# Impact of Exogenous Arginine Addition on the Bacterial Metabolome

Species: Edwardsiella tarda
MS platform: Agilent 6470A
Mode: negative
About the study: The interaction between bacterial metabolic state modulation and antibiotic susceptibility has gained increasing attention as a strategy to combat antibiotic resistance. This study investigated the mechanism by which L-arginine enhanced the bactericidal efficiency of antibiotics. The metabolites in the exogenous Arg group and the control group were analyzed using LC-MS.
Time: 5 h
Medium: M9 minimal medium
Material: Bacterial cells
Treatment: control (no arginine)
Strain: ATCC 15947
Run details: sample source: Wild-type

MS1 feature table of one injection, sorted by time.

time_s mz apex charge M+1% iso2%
75 205.935 2.1e6 - - -
75 162.892 1.3e6 - - -
75 152.977 1.2e6 - - -
75 213.872 9.0e5 - - -
75 160.892 8.9e5 - - -
75 211.917 7.8e5 - - -
75 163.940 6.2e5 - - -
75 161.893 5.7e5 - - -
75 188.887 5.6e5 - - -
75 424.818 5.5e5 - - -
75 209.934 5.5e5 - - -
75 187.888 5.1e5 - - -
75 158.892 5.0e5 - - -
75 150.982 5.0e5 - - -
75 164.894 4.9e5 - - -
75 173.925 4.6e6 - - -
75 154.973 8.6e5 - - -
75 195.906 5.5e5 - - -
75 256.955 5.2e5 - - -
77 232.924 8.7e5 - - -
77 191.866 6.7e5 - - -
77 380.952 6.7e5 - - -
77 104.034 6.3e5 - - -
77 282.036 3.0e6 1 8 -
77 140.011 2.2e6 - - -
77 172.957 2.1e6 - - -
77 218.963 1.0e6 - - -
77 208.934 9.6e5 - - -
77 317.880 4.9e5 - - -
77 292.891 4.9e5 - - -
78 313.973 4.8e6 1 10 15
78 312.965 4.6e6 - - -
78 170.870 3.2e6 - - -
78 172.867 2.1e6 - - -
78 189.870 1.9e6 - - -
78 219.845 1.8e6 - - -
78 221.902 8.7e5 - - -
78 362.948 6.3e5 - - -
78 274.004 5.9e5 - - -
78 196.894 5.9e5 - - -
78 410.811 5.3e5 - - -
78 304.933 5.3e5 - - -
78 353.966 5.1e5 - - -
78 257.819 4.9e6 - - -
78 255.822 4.6e6 - - -
78 275.879 2.1e6 - - -
78 272.007 2.0e6 - - -
78 265.851 2.0e6 - - -
78 297.827 2.0e6 - - -
78 179.840 1.8e6 - - -
78 342.824 1.6e6 - - -
78 302.936 1.6e6 - - -
78 259.816 1.6e6 - - -
78 303.944 1.3e6 - - -
78 181.837 1.2e6 - - -
78 221.842 1.2e6 - - -
78 128.877 1.0e6 - - -
78 241.891 8.5e5 - - -
78 141.911 8.1e5 - - -
78 171.005 7.8e5 - - -
78 277.876 7.2e5 - - -
78 287.798 6.9e5 - - -
78 231.871 6.7e5 - - -
78 206.839 6.3e5 - - -
78 158.846 6.0e5 - - -
78 305.943 5.7e5 - - -
78 332.795 5.3e5 - - -
78 132.029 5.3e5 - - -
78 314.735 4.9e5 - - -
78 152.995 4.8e5 - - -
79 201.801 4.4e6 - - -
79 159.859 3.4e6 - - -
79 193.815 2.0e6 - - -
79 229.874 1.6e6 - - -
79 267.848 1.5e6 - - -
79 198.808 1.0e6 - - -
79 376.101 9.6e5 - - -
79 136.893 9.3e5 - - -
79 299.826 9.2e5 - - -
79 251.822 8.5e5 - - -
79 196.810 8.3e5 - - -
79 182.899 7.3e5 - - -
79 174.886 7.0e5 - - -
79 104.953 6.7e5 - - -
79 301.824 5.4e5 - - -
79 344.821 5.1e5 - - -
79 200.804 4.8e5 - - -
80 122.893 2.6e6 - - -
80 245.043 1.9e6 - - -
80 124.893 1.4e6 - - -
80 215.032 1.4e6 - - -
80 116.904 6.2e5 - - -
80 303.921 6.0e5 - - -
80 313.950 4.9e5 - - -
80 118.926 1.6e6 - - -
80 177.844 1.5e6 - - -
80 225.061 1.4e6 - - -
80 323.978 9.1e5 - - -
80 163.846 8.5e5 - - -
80 179.055 6.5e5 - - -
